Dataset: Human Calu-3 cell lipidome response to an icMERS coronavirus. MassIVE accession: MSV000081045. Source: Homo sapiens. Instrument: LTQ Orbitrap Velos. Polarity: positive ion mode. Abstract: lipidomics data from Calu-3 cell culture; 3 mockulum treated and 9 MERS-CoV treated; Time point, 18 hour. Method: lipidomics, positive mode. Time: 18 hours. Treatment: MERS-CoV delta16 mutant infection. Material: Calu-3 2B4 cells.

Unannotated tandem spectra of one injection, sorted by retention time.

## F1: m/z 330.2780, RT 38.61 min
strong (>30%): 270.246 312.355 313.289
medium (5-30%): 123.998 135.101 148.077 177.118 185.115 203.176 206.986 209.016 218.060 228.232 245.096 253.053 254.047 255.125 286.242 288.151 289.102 302.313 314.261

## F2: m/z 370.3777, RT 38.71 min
strong (>30%): 195.036
medium (5-30%): 116.968 268.949 282.315 300.325 310.997 314.312 329.008 352.357
weak (<5%): 95.085 97.101 106.086 128.953 159.014 192.897 252.954 313.306 353.042

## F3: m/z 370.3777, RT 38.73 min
strong (>30%): 329.042 352.350
medium (5-30%): 195.076 295.081 296.285 300.354 311.295 342.291 353.176 354.992
weak (<5%): 125.149 137.044 161.094 203.179 269.195 284.996 288.060 289.065 294.195 313.205 328.267 340.388

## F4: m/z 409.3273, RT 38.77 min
strong (>30%): 391.402
medium (5-30%): 123.075 137.112 151.120 349.345 351.259 373.373 374.460 390.697 392.360
weak (<5%): 97.114 121.013 177.185 249.198 267.328 279.156 284.345 293.247 321.307 324.099 325.143 347.425

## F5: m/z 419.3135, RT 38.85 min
strong (>30%): 127.062 275.059 293.126
medium (5-30%): 71.032 85.048 113.023 141.033 148.944 261.090 289.033 401.334
weak (<5%): 99.101 166.995 279.111 307.168

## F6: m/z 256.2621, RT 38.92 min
strong (>30%): 238.146 239.158
medium (5-30%): 83.058 88.088 89.074 102.011 111.005 116.013 156.047 156.940 165.153 172.204 196.151 197.124 198.225 212.212 220.245 221.172
weak (<5%): 112.132 113.055 123.014 200.237

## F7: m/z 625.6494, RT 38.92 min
strong (>30%): 312.325 313.329 314.332
weak (<5%): 128.953

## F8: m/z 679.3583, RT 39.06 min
strong (>30%): 594.269 621.508 660.972 661.823 662.668
medium (5-30%): 183.938 359.240 434.858 479.407 534.018 579.464 585.654 591.649 595.092 605.522 617.770 618.822 619.763 623.465 633.692 635.513 639.496

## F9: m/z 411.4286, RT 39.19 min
strong (>30%): 216.998 393.318 394.334
medium (5-30%): 100.056 279.253 298.308 327.121 329.250 337.273 339.393 345.416 349.388 351.276 352.313 353.249 355.342 365.416 369.268 370.221 375.135 383.444 384.837

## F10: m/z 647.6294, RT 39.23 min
strong (>30%): 336.355 629.560 630.351
medium (5-30%): 184.033 311.267 334.333 335.383 361.323 365.370 477.651 487.230 501.493 534.546 559.585 571.658 587.688 589.740 592.444 603.626 611.825 615.516 631.810

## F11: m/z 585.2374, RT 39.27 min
strong (>30%): 211.152 568.250
medium (5-30%): 340.007 566.479 567.551
weak (<5%): 472.496

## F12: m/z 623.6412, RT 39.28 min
strong (>30%): 184.073 312.326 511.191
medium (5-30%): 185.077 216.146 223.051 224.055 271.205 272.209 273.210 279.114 280.117 335.176 336.181 337.181 434.155 435.157 454.126 455.127 510.187 549.311 567.252

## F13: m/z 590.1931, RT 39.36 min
strong (>30%): 571.592 572.562 573.510
medium (5-30%): 504.812 505.863 527.620 528.590 529.540 530.498 531.553 532.543 553.745 554.613
weak (<5%): 255.181 376.356 396.438 502.552 512.624 515.625 533.587 546.271 557.913

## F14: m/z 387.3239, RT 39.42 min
strong (>30%): 201.051
medium (5-30%): 173.031 219.068
weak (<5%): 201.922 331.237 369.280

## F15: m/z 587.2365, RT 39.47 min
strong (>30%): 95.085 211.205 342.000
medium (5-30%): 91.962 241.083 247.098 376.661 502.776 511.704 527.340

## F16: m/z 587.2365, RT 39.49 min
strong (>30%): 570.024
medium (5-30%): 211.185 212.203 213.195 342.065 447.428 475.475 502.098 528.686 568.582
weak (<5%): 340.177 341.130 473.562 503.026 526.586 527.452 529.473 543.642 570.724

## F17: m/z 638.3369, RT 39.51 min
strong (>30%): 526.182 582.244
medium (5-30%): 393.087 394.087 525.177 581.243
weak (<5%): 128.953 205.047 337.024 470.121

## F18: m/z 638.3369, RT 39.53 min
strong (>30%): 582.233
medium (5-30%): 526.266 581.144 620.408 621.388
weak (<5%): 525.261 607.274

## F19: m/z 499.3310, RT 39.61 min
strong (>30%): 443.270
medium (5-30%): 387.208 499.333

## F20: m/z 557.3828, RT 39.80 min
strong (>30%): 539.471 540.464
medium (5-30%): 239.224 283.238 325.316 411.324 437.287 441.288 445.465 472.390 473.299 475.247 485.463 486.675 497.214 499.506 501.691 511.622 513.340 521.474 522.521 538.531

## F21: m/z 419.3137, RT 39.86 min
strong (>30%): 127.011 275.059 293.136
medium (5-30%): 85.054 148.937 289.120
weak (<5%): 113.031 141.071 261.069 401.362

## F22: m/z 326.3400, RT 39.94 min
strong (>30%): 326.340
medium (5-30%): 251.027 266.156 308.221 309.265
weak (<5%): 71.068 123.035 164.962 167.915 182.960 206.191 214.231 221.063 255.185 267.106 268.178 269.008 272.223 284.298 285.027 290.280 298.331

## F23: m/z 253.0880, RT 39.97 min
strong (>30%): 192.946 195.010 210.993 235.145
medium (5-30%): 58.939 123.127 138.037 147.129 165.129 178.146 179.177 196.094 207.215 217.205 236.202
weak (<5%): 151.133 153.139 155.077 169.008 176.960 193.808 197.032

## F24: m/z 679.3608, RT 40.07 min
strong (>30%): 619.468 621.567 623.369 661.007 661.714 662.578
medium (5-30%): 221.123 359.443 397.318 413.489 491.555 521.466 549.624 563.401 567.480 594.253 595.049 603.629 615.921 620.883 633.624 643.663

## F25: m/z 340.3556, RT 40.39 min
strong (>30%): 284.289 286.258
medium (5-30%): 248.291 266.279 267.277 268.213 285.284 322.226 323.354
weak (<5%): 81.082 83.050 95.066 97.130 109.135 123.042 150.146 153.178 250.279 265.264 270.308 298.334 309.200

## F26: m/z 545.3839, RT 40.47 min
strong (>30%): 527.584 528.484
medium (5-30%): 159.091 261.305 403.226 417.426 427.886 445.513 457.521 461.510 471.177 483.579 485.448 486.562 487.449 488.307 489.345 500.473 509.062 510.183 526.747 537.134

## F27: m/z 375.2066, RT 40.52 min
strong (>30%): 319.145 375.207
medium (5-30%): 263.083

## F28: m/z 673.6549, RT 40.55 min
strong (>30%): 184.073 348.323
medium (5-30%): 529.358
weak (<5%): 90.911 120.880 212.067 246.003 247.227 554.069 646.220

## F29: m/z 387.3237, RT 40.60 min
strong (>30%): 201.049
medium (5-30%): 173.019 219.066 243.111 369.220
weak (<5%): 187.105 202.137 217.073

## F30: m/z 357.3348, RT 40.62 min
strong (>30%): 92.981 111.119 128.954 150.866 161.179 204.142 261.754 268.994 273.319 326.853 339.265
